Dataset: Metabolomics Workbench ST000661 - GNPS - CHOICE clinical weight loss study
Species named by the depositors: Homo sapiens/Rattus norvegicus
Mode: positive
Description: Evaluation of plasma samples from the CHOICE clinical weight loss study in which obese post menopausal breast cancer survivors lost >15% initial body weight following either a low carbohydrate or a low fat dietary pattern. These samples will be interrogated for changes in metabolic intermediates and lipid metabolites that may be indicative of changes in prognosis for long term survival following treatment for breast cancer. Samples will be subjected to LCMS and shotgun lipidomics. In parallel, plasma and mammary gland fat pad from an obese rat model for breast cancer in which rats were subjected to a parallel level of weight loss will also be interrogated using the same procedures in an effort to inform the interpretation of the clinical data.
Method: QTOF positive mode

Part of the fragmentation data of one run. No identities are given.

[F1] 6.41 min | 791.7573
650.520(100), 184.073(11), 649.519(7)

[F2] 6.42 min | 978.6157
784.584(100), 978.617(18), 184.072(12)

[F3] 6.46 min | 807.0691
184.073(100), 747.491(71), 623.500(60), 601.518(14), 146.983(9), 785.592(8), 786.595(4), 804.066(4)

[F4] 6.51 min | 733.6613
184.074(100), 185.077(31), 186.078(13), 715.602(4)

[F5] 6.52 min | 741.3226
184.074(100), 734.570(18), 125.002(12), 478.327(7), 551.504(6), 496.337(4), 601.526(3)

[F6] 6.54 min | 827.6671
827.659(100), 184.074(62), 769.592(37), 463.330(11), 809.648(8), 465.354(4), 792.592(4), 185.073(3), 447.338(2), 810.588(2)

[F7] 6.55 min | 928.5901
734.569(100), 928.596(18), 184.074(15)

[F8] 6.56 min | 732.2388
184.073(100), 125.001(4)

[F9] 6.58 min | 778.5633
637.521(100), 184.074(13)

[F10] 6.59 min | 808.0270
184.073(100), 185.076(5), 805.078(5), 125.002(4), 796.564(4)

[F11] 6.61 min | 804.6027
184.073(100), 663.535(50), 663.568(18), 504.348(11), 478.335(10), 528.333(6), 802.067(4), 761.447(4), 627.545(3), 125.000(3), 577.529(3)

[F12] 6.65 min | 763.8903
184.074(100), 185.077(47), 186.078(36), 761.177(7), 187.081(5), 125.000(4)

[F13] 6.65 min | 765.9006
580.538(100), 184.074(24), 186.078(18), 185.077(13), 579.535(11), 187.080(6)

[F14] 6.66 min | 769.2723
760.583(100), 184.074(43), 627.535(8), 628.537(5)

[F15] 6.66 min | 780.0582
780.061(100), 504.344(17), 478.331(15), 577.521(7), 596.536(7), 720.541(7), 505.346(5), 184.074(4), 720.521(4), 478.259(4), 739.473(3), 607.215(3), 651.927(3), 479.335(2)

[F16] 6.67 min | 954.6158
760.584(100), 954.615(19), 184.074(15)

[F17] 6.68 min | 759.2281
184.074(100), 185.078(10), 740.617(4)

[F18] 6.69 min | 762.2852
184.074(100), 185.076(17), 125.000(5)

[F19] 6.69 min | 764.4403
579.534(100), 184.073(22), 186.077(11), 185.077(7), 623.498(3)

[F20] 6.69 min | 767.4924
626.518(100), 184.072(19), 580.543(18), 340.292(12), 625.511(11), 626.556(8), 581.545(8), 184.084(8), 582.550(6)

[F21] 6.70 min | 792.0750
184.073(100), 651.541(94), 606.561(68), 385.283(54), 390.278(27), 184.082(25)

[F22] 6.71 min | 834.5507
184.074(100), 831.954(13), 125.000(7)

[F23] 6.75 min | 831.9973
184.074(100), 810.608(56), 811.600(42), 648.563(40), 772.551(19), 185.077(18), 772.562(16), 773.521(12), 828.613(12), 786.587(9), 648.591(6), 186.080(5), 649.525(4)

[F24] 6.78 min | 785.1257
184.073(100), 185.077(9), 125.001(5)

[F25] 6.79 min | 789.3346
184.074(100), 185.076(33), 186.078(14), 125.000(6)

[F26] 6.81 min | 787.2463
184.074(100), 125.001(6), 784.100(3)

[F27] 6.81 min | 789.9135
184.074(100), 185.077(42), 186.078(30), 787.103(7), 187.080(4), 125.001(4)

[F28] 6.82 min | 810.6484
184.074(100), 808.034(14), 125.001(9), 524.371(4), 184.856(4), 86.099(4)

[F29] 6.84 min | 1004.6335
810.598(100), 184.074(14), 1004.632(13)

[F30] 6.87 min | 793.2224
651.533(100), 652.532(26)

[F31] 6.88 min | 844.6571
786.599(100), 184.074(19)

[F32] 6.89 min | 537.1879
282.052(100), 281.052(74), 504.107(64), 520.135(46), 416.037(33), 327.964(21), 342.016(17), 147.066(16), 326.968(15), 148.067(13), 341.019(9), 221.085(9), 300.064(7), 73.050(5)

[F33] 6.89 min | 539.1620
539.161(100), 283.047(62), 282.052(49), 284.049(37), 506.117(32), 522.146(29), 418.037(26), 281.053(21), 300.069(17), 147.065(16), 268.013(14), 344.019(14), 329.969(14), 417.023(10)

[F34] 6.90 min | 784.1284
184.073(100), 125.002(12), 185.072(8)

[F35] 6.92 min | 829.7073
184.074(100), 465.345(45), 811.675(14), 447.336(4)

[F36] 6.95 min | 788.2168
184.074(100), 185.076(17), 125.000(5)

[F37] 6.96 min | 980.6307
786.599(100), 980.628(21), 184.073(10)

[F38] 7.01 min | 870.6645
812.616(100), 870.667(15), 184.073(14)

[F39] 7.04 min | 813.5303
184.074(100), 185.076(28), 811.040(12), 125.000(6)

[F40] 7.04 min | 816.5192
184.074(100), 185.077(41), 813.616(41), 186.077(25), 125.000(7), 187.081(6), 758.567(5), 757.524(4)

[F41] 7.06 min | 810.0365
184.074(100), 629.547(9), 791.631(8), 750.512(6), 185.074(3)

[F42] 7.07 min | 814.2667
184.074(100), 185.077(18), 125.001(6), 812.617(5)

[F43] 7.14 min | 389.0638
195.036(100), 116.969(34), 371.052(17), 134.982(6), 389.060(5)

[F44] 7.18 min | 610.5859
575.493(100), 610.591(18), 312.261(15), 311.259(11), 593.500(11), 313.266(10), 338.277(10), 339.281(10), 337.273(9), 592.574(5), 574.495(4), 573.483(3)

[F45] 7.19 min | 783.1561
184.075(100), 723.556(27), 759.627(19), 599.547(13), 641.548(12)

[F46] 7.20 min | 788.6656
184.074(100), 786.117(17), 125.001(7), 524.371(4)

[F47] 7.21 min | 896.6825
838.630(100), 184.074(15), 624.575(4)

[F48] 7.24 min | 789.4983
184.074(100), 185.077(15), 787.120(4), 125.001(4)

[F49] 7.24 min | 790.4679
184.074(100), 185.077(24), 186.078(8), 125.001(4), 788.125(3)

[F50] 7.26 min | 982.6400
788.616(100), 184.073(20), 982.645(19)

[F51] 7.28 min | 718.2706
337.273(100), 599.502(39), 579.524(18), 337.293(8), 147.121(7), 163.150(5)

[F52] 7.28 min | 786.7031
184.074(100), 185.077(20), 768.646(6), 784.152(5), 125.001(4)

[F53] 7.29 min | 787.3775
184.074(100), 185.076(21), 125.001(5), 186.077(3)

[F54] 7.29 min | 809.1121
749.565(100), 625.570(85), 184.073(24), 624.573(14), 809.106(13), 748.555(8), 585.572(8), 748.579(8), 146.981(4), 784.620(3)

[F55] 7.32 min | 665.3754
605.314(100), 623.323(34), 567.266(14), 335.171(14), 279.119(12), 271.208(9), 215.145(5), 665.380(4), 223.051(3)

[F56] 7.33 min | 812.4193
184.074(100), 185.076(10), 125.001(6), 793.657(4), 809.084(3)

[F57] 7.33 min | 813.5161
184.074(100), 185.077(24), 186.078(6), 795.664(3), 125.001(3)

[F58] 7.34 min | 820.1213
820.122(100), 184.075(35), 185.076(26), 816.624(21), 816.658(18), 186.080(18), 184.094(5), 761.640(2)

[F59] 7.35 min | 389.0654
195.036(100), 116.969(39), 371.051(15), 389.061(5), 134.979(4), 152.989(3)

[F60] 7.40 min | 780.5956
639.570(100), 721.477(16), 721.594(10), 597.490(9), 184.073(7), 605.545(7), 605.570(6), 361.277(4), 363.279(3), 721.516(3)
